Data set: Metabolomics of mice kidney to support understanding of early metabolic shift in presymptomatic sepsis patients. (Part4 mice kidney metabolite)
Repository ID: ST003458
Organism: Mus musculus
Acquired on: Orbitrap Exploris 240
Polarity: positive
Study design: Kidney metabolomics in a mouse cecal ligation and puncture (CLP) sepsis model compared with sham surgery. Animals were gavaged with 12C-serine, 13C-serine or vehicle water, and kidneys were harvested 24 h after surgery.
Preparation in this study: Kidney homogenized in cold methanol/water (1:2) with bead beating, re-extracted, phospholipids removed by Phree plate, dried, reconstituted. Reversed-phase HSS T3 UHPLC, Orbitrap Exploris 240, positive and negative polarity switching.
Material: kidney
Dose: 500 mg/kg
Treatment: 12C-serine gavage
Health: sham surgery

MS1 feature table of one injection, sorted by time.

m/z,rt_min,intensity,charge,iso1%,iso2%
203.103,1.56,2.6e5,-,-,-
88.021,1.56,2.5e5,-,-,-
201.632,1.56,2.5e5,-,-,-
276.119,1.56,2.4e5,-,-,-
218.114,1.56,2.3e5,-,-,-
102.055,1.56,2.2e5,-,-,-
404.226,1.56,2.1e5,-,-,-
119.016,1.56,1.9e5,-,-,-
172.097,1.56,1.8e5,-,-,-
172.992,1.56,1.8e5,-,-,-
242.115,1.56,1.7e5,-,-,-
163.940,1.56,1.7e5,-,-,-
252.144,1.56,1.6e5,-,-,-
292.114,1.57,1.6e5,-,-,-
210.061,1.58,4.3e5,-,-,-
244.129,1.58,3.5e5,-,-,-
152.071,1.60,1.6e6,1,10,-
255.145,1.60,4.8e5,1,12,-
74.096,1.60,2.7e5,-,-,-
242.087,1.60,1.8e5,-,-,-
224.077,1.60,1.6e5,-,-,-
189.039,1.60,1.6e5,-,-,-
225.123,1.61,1.0e6,1,11,-
102.091,1.62,9.5e5,1,6,-
361.165,1.62,5.9e5,1,19,-
252.078,1.62,5.3e5,1,10,-
268.052,1.62,2.2e5,-,-,-
127.032,1.62,1.6e5,-,-,-
247.140,1.63,8.8e5,1,12,-
521.106,1.63,6.8e5,1,23,53
277.103,1.63,4.6e5,1,11,-
259.093,1.63,3.9e5,1,10,-
80.049,1.63,3.4e5,-,-,-
292.018,1.63,2.8e5,1,17,44
513.104,1.63,2.7e5,-,-,-
302.026,1.63,2.2e5,-,-,-
260.124,1.63,2.0e5,-,-,-
246.091,1.64,2.6e5,-,-,-
161.092,1.65,6.7e5,1,6,-
144.065,1.65,5.8e5,1,7,-
